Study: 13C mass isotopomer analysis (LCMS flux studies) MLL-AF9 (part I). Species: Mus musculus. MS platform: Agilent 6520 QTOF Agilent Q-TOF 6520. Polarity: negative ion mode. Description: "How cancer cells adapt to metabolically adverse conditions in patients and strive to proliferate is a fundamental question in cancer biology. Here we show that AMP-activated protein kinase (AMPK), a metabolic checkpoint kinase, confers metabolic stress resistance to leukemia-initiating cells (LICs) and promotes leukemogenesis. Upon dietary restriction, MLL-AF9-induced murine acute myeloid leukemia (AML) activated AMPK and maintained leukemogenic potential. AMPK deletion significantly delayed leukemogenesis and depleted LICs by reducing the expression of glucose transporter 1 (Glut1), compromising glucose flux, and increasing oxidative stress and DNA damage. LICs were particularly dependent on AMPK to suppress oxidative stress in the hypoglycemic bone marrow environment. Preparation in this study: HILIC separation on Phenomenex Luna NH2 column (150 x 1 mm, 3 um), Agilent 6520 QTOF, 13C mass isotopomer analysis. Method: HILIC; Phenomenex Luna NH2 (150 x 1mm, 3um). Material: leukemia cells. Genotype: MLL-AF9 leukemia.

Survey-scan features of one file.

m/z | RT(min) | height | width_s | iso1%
504.097 | 32.82 | 1.5e3 | 211 | -
775.557 | 32.86 | 1.8e3 | 8 | -
824.568 | 32.86 | 1.8e3 | 15 | 35
293.176 | 32.86 | 1.3e3 | 32 | -
130.992 | 32.86 | 1.3e3 | 51 | -
863.647 | 32.87 | 1.2e3 | 85 | -
331.099 | 32.89 | 1.5e3 | 17 | -
180.989 | 32.89 | 1.2e3 | 57 | -
276.048 | 32.91 | 1.3e3 | 49 | -
701.522 | 32.92 | 1.3e3 | 11 | -
629.544 | 32.94 | 1.8e3 | 171 | -
370.243 | 32.94 | 1.7e3 | 146 | -
423.092 | 32.94 | 1.6e3 | 176 | -
700.593 | 32.94 | 1.3e3 | 6 | -
828.589 | 32.96 | 1.8e3 | 102 | -
444.236 | 32.96 | 1.4e3 | 27 | -
776.563 | 32.96 | 1.2e3 | 35 | -
633.491 | 32.97 | 2.4e3 | 166 | 41
347.088 | 32.97 | 1.5e3 | 59 | -
619.438 | 32.97 | 1.3e3 | 24 | -
582.075 | 32.97 | 1.2e3 | 122 | -
261.058 | 33.01 | 1.7e3 | 26 | -
211.078 | 33.02 | 1.5e3 | 33 | -
331.104 | 33.04 | 1.5e3 | 11 | -
257.923 | 33.04 | 1.3e3 | 40 | -
833.639 | 33.06 | 1.2e3 | 64 | -
727.992 | 33.07 | 1.3e3 | 25 | -
737.539 | 33.11 | 1.3e3 | 11 | -
675.487 | 33.12 | 1.6e3 | 84 | -
675.336 | 33.14 | 1.6e3 | 102 | -
445.231 | 33.16 | 1.6e3 | 9 | -
737.530 | 33.16 | 1.2e3 | 19 | -
700.592 | 33.19 | 1.3e3 | 20 | 65
752.545 | 33.19 | 1.2e3 | 73 | 68
466.153 | 33.21 | 2.2e3 | 12 | -
445.228 | 33.22 | 1.7e3 | 63 | 35
659.507 | 33.22 | 1.5e3 | 10 | -
824.537 | 33.22 | 1.4e3 | 14 | -
331.102 | 33.24 | 1.6e3 | 45 | -
659.585 | 33.31 | 1.9e3 | 6 | -
271.155 | 33.32 | 1.8e3 | 28 | -
407.152 | 33.32 | 1.4e3 | 11 | -
444.241 | 33.32 | 1.2e3 | 25 | -
516.279 | 33.34 | 1.4e3 | 57 | -
215.032 | 33.34 | 1.3e3 | 96 | -
891.630 | 33.36 | 3.8e3 | 104 | -
359.116 | 33.37 | 1.7e3 | 79 | -
663.533 | 33.37 | 1.2e3 | 32 | -
593.135 | 33.39 | 1.3e3 | 5 | -
329.089 | 33.41 | 1.4e3 | 5 | -
330.082 | 33.41 | 1.3e3 | 18 | -
890.639 | 33.44 | 5.6e3 | 80 | -
832.632 | 33.46 | 2.1e3 | 203 | -
625.458 | 33.46 | 1.5e3 | 74 | -
824.525 | 33.47 | 1.8e3 | 11 | -
808.586 | 33.51 | 1.4e3 | 81 | 54
271.099 | 33.52 | 2.9e3 | 148 | -
330.079 | 33.54 | 1.4e3 | 56 | -
311.166 | 33.54 | 1.3e3 | 85 | -
466.149 | 33.56 | 2.0e3 | 18 | -
661.589 | 33.56 | 1.2e3 | 22 | -
687.602 | 33.57 | 1.2e3 | 21 | -
443.233 | 33.59 | 2.6e3 | 73 | -
359.117 | 33.62 | 1.8e3 | 46 | -
730.574 | 33.69 | 1.3e3 | 46 | -
657.520 | 33.71 | 1.6e3 | 10 | -
271.153 | 33.74 | 1.6e3 | 14 | -
328.031 | 33.74 | 1.3e3 | 14 | -
704.583 | 33.74 | 1.2e3 | 27 | -
745.550 | 33.76 | 1.2e3 | 13 | 44
523.102 | 33.77 | 1.7e3 | 6 | -
517.274 | 33.77 | 1.4e3 | 58 | -
776.557 | 33.79 | 1.3e3 | 45 | -
211.078 | 33.81 | 1.6e3 | 74 | -
674.485 | 33.81 | 1.5e3 | 21 | -
659.583 | 33.84 | 2.1e3 | 17 | -
657.526 | 33.84 | 1.8e3 | 118 | -
445.223 | 33.89 | 1.3e3 | 12 | -
286.098 | 33.89 | 1.2e3 | 14 | -
130.991 | 33.91 | 1.4e3 | 36 | -
466.144 | 33.96 | 2.0e3 | 6 | -
725.522 | 33.97 | 1.5e3 | 27 | -
770.561 | 33.97 | 1.4e3 | 36 | -
271.153 | 33.99 | 1.4e3 | 37 | -
659.577 | 34.01 | 2.3e3 | 11 | -
825.505 | 34.04 | 1.3e3 | 71 | -
466.149 | 34.06 | 2.5e3 | 14 | -
588.513 | 34.06 | 1.3e3 | 84 | -
656.564 | 34.12 | 1.3e3 | 12 | -
388.823 | 34.16 | 1.3e3 | 39 | -
687.601 | 34.16 | 1.2e3 | 24 | -
193.053 | 34.16 | 1.2e3 | 55 | -
824.505 | 34.17 | 2.3e3 | 77 | -
467.149 | 34.17 | 1.3e3 | 6 | -
261.057 | 34.19 | 1.5e3 | 17 | -
821.598 | 34.27 | 1.9e3 | 24 | -
293.175 | 34.32 | 1.2e3 | 75 | -
517.273 | 34.32 | 1.2e3 | 7 | -
822.591 | 34.34 | 1.4e3 | 23 | -
659.581 | 34.36 | 2.2e3 | 30 | -
674.491 | 34.37 | 1.6e3 | 10 | -
389.305 | 34.39 | 1.5e3 | 19 | -
820.595 | 34.41 | 3.2e3 | 16 | -
704.596 | 34.42 | 1.3e3 | 23 | -
121.030 | 34.44 | 1.8e3 | 9 | -
639.208 | 34.44 | 1.2e3 | 20 | -
704.602 | 34.52 | 1.6e3 | 9 | -
249.972 | 34.55 | 1.2e3 | 10 | -
121.029 | 34.57 | 1.5e3 | 126 | -
330.079 | 34.59 | 1.3e3 | 17 | -
704.594 | 34.64 | 1.2e3 | 9 | -
629.535 | 34.67 | 1.3e3 | 20 | -
154.947 | 34.77 | 2.6e3 | 13 | -
704.597 | 34.92 | 1.4e3 | 6 | -
